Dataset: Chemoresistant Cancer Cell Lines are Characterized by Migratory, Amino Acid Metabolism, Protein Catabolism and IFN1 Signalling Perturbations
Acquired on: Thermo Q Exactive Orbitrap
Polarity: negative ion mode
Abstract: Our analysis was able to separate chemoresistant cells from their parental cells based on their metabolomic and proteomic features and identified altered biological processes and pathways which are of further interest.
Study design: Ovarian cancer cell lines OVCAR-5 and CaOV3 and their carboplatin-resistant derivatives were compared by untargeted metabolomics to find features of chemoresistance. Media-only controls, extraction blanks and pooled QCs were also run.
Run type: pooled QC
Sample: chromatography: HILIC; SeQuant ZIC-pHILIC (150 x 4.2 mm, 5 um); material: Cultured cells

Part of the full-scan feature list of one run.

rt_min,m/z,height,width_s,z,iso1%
4.92,528.4563,1.0e6,25,-,-
4.92,526.4587,5.4e5,25,-,-
4.92,194.8338,5.3e5,54,-,-
4.92,534.4486,4.8e5,24,-,-
4.95,96.9354,3.5e6,19,-,-
4.98,172.9910,2.5e6,59,-,-
5.00,122.8980,7.9e5,69,-,-
5.00,206.8357,6.8e5,54,-,-
5.00,432.5552,5.5e5,33,-,-
5.01,96.9353,3.5e6,8,-,-
5.01,530.4534,1.1e6,39,-,-
5.03,430.5578,6.0e5,25,-,-
5.03,261.7802,4.1e5,11,-,-
5.06,209.8274,3.2e6,76,-,-
5.06,159.8865,2.1e6,48,-,-
5.06,297.7654,7.7e5,79,-,-
5.09,532.4508,8.8e5,32,-,-
5.11,312.6960,5.0e5,62,-,-
5.15,300.7582,8.4e5,82,-,-
5.15,293.7697,6.7e5,57,-,-
5.15,257.7848,4.6e5,38,-,-
5.18,205.8118,3.9e5,15,-,-
5.24,303.7300,7.2e5,53,-,-
5.24,285.8466,5.3e5,67,-,-
5.26,461.7136,4.5e5,51,-,-
5.27,178.0506,2.3e6,30,1,12
5.27,101.0605,9.8e5,34,-,-
5.29,372.7805,1.8e6,60,-,-
5.29,305.7280,5.6e5,58,-,-
5.33,370.7823,1.2e6,71,-,-
5.39,96.9353,3.6e6,15,-,-
5.41,281.8501,2.5e6,64,-,-
5.41,295.7680,1.2e6,80,-,-
5.41,374.7788,7.5e5,68,-,-
5.42,283.8483,2.2e6,62,-,-
5.42,276.7987,1.5e6,111,-,-
5.42,189.8644,1.0e6,89,-,-
5.42,321.6961,8.0e5,83,-,-
5.42,323.6936,7.2e5,91,-,-
5.47,96.9354,3.6e6,10,-,-
5.53,174.9856,1.6e6,74,-,-
5.53,301.7322,4.4e5,87,-,-
5.54,274.8007,1.3e6,103,-,-
5.54,130.0871,1.0e6,55,-,-
5.54,415.0212,4.0e5,50,-,-
5.56,182.0456,4.2e5,40,-,-
5.59,113.9887,1.0e6,70,-,-
5.59,849.6035,3.9e5,53,-,-
5.60,413.0229,8.0e5,36,-,-
5.63,301.8138,7.8e5,76,-,-
5.63,373.0829,4.1e5,30,-,-
5.67,313.7332,5.4e5,24,-,-
5.67,390.7464,5.3e5,26,-,-
5.68,201.1130,4.5e5,11,-,-
5.70,229.1330,1.2e6,39,-,-
5.73,318.7235,1.4e6,151,-,-
5.76,297.8638,1.1e6,44,-,-
5.76,309.1073,5.3e5,25,-,-
5.77,295.8656,1.1e6,55,-,-
5.79,386.7965,4.8e5,34,-,-
5.80,389.6909,1.2e6,81,-,-
5.80,278.7967,7.9e5,84,-,-
5.80,386.6974,5.5e5,79,-,-
5.89,470.6313,2.0e6,113,-,-
5.91,478.6236,9.6e5,93,-,-
5.92,201.1799,5.1e5,5,-,-
5.94,288.8162,1.4e6,70,-,-
5.94,365.7312,5.6e5,86,-,-
5.95,96.9354,3.5e6,90,-,-
5.95,261.7799,3.9e5,27,-,-
5.98,201.1141,6.2e5,9,-,-
5.98,178.8658,5.9e5,64,-,-
6.00,169.8731,1.3e6,93,-,-
6.00,176.8676,7.7e5,46,-,-
6.01,98.9336,2.1e6,142,-,-
6.01,196.8316,5.9e5,31,-,-
6.03,290.8144,1.8e6,79,-,-
6.03,171.8713,1.2e6,56,-,-
6.04,314.6937,6.1e5,35,-,-
6.04,312.6961,5.9e5,34,-,-
6.06,185.8868,1.1e6,62,-,-
6.06,432.5551,6.3e5,38,-,-
6.06,212.8803,4.5e5,40,-,-
6.07,203.8794,5.4e5,44,-,-
6.09,259.7824,6.7e5,44,-,-
6.10,434.5529,4.5e5,63,-,-
6.12,218.7927,1.1e6,114,-,-
6.15,201.8818,2.1e6,75,-,-
6.15,532.4508,1.4e6,46,-,-
6.16,153.8782,6.2e5,41,-,-
6.16,155.8764,5.4e5,54,-,-
6.18,199.8837,2.3e6,77,-,-
6.18,292.8127,8.2e5,64,-,-
6.19,213.8992,2.6e6,66,-,-
6.21,187.8391,3.0e6,78,-,-
6.21,379.7467,6.2e5,51,-,-
6.21,257.7847,4.8e5,27,-,-
6.24,334.6570,2.4e6,74,-,-
6.24,299.8153,9.7e5,78,-,-
6.24,534.4492,8.0e5,33,-,-
6.24,202.1083,6.9e5,5,-,-
6.24,317.8844,4.4e5,19,-,-
6.26,159.0660,1.7e6,5,-,-
6.26,430.5578,7.4e5,64,-,-
6.26,127.0398,5.7e5,5,-,-
6.26,276.7718,4.5e5,43,-,-
6.26,367.7293,4.2e5,47,-,-
6.26,228.8292,4.1e5,9,-,-
6.29,89.9408,5.8e5,65,-,-
6.30,304.8298,1.1e6,49,-,-
6.30,183.8888,9.8e5,64,-,-
6.30,201.1854,6.3e5,8,-,-
6.32,428.5600,6.6e5,37,-,-
6.33,215.8974,2.6e6,61,-,-
6.33,530.4533,1.9e6,45,-,-
6.35,189.8370,3.3e6,81,-,-
6.35,476.6256,3.0e6,113,-,-
6.35,528.4560,1.6e6,48,-,-
6.35,328.6642,1.4e6,71,-,-
6.35,191.8350,1.4e6,76,-,-
6.35,302.8317,8.0e5,51,-,-
6.36,165.0554,5.1e5,20,-,-
6.38,563.5599,2.0e6,68,1,12
6.38,180.8716,5.0e5,65,-,-
6.39,238.7562,2.1e6,79,-,-
6.39,526.4583,9.7e5,48,-,-
6.39,381.7435,4.6e5,12,-,-
6.41,201.1803,1.0e6,15,-,-
6.45,188.9858,7.2e5,19,-,-
6.47,559.5639,5.7e5,66,-,-
6.48,561.5618,1.6e6,70,-,-
6.48,201.1127,1.3e6,10,-,-
6.48,652.4925,7.7e5,56,-,-
6.48,263.0707,5.0e5,35,-,-
6.48,404.6626,4.9e5,24,-,-
6.48,306.8282,4.9e5,64,-,-
6.48,315.7309,4.5e5,41,-,-
6.50,112.9854,1.5e6,54,-,-
6.50,119.9513,1.3e6,79,-,-
6.50,336.6543,9.6e5,66,-,-
6.50,567.5563,6.6e5,60,-,-
6.50,217.8956,6.1e5,45,-,-
6.50,241.2170,5.0e5,37,-,-
6.51,201.1186,1.3e6,9,-,-
6.51,389.9779,5.2e5,25,-,-
6.53,201.1746,1.3e6,6,-,-
6.54,201.1647,1.5e6,25,-,-
6.57,201.1853,1.2e6,5,-,-
6.57,199.1337,6.6e5,53,-,-
6.57,818.5537,5.4e5,87,-,-
6.60,741.4279,4.4e5,22,-,-
6.60,666.5088,3.9e5,34,-,-
6.62,210.8822,1.5e6,84,-,-
6.62,290.0818,8.0e5,25,-,-
6.62,121.9495,6.9e5,55,-,-
6.63,292.0801,4.7e5,19,-,-
6.63,309.7832,4.4e5,26,-,-
6.65,201.1237,1.6e6,14,-,-
6.65,223.8429,7.3e5,70,-,-
6.65,299.0476,6.3e5,37,-,-
6.65,301.0452,5.5e5,21,-,-
6.66,201.1296,2.0e6,35,-,-
6.68,220.8511,4.0e5,70,-,-
6.69,201.1688,2.1e6,35,-,-
6.71,208.8838,1.4e6,79,-,-
6.71,478.9107,5.2e5,28,-,-
6.72,280.7674,4.6e5,29,-,-
6.74,201.1861,6.7e5,8,-,-
6.74,656.4888,4.2e5,46,-,-
6.75,484.6478,6.4e5,58,-,-
6.75,650.4946,5.8e5,54,-,-
6.75,402.6649,4.0e5,23,-,-
6.77,490.6409,9.1e5,58,-,-
6.77,387.9801,4.9e5,25,-,-
6.78,293.1756,1.3e6,67,-,-
6.80,315.8864,6.7e5,10,-,-
6.82,395.7146,1.9e6,69,-,-
6.82,486.6451,1.5e6,57,-,-
6.82,654.4899,6.6e5,21,-,-
6.83,404.7420,5.1e5,25,-,-
6.83,579.5739,5.1e5,46,-,-
6.85,397.7125,3.6e6,69,-,-
6.85,105.9356,3.4e6,141,-,-
6.85,488.6426,1.6e6,58,-,-
6.85,565.5582,1.5e6,79,-,-
6.85,585.5222,6.3e5,46,-,-
6.85,317.8841,5.2e5,12,-,-
6.85,670.4573,5.1e5,36,-,-
6.85,406.8167,5.0e5,12,-,-
6.86,292.8004,4.5e5,21,-,-
6.88,579.5280,8.8e5,63,-,-
6.88,98.9066,4.7e5,52,-,-
6.89,399.7099,3.2e6,64,-,-
6.89,238.1080,7.6e5,50,-,-
6.89,586.2062,5.4e5,26,-,-
6.89,381.2024,4.5e5,45,-,-
6.89,130.9148,4.2e5,71,-,-
6.91,401.7053,1.5e6,62,-,-
6.91,575.5778,6.5e5,46,-,-
6.91,89.9408,4.7e5,15,-,-
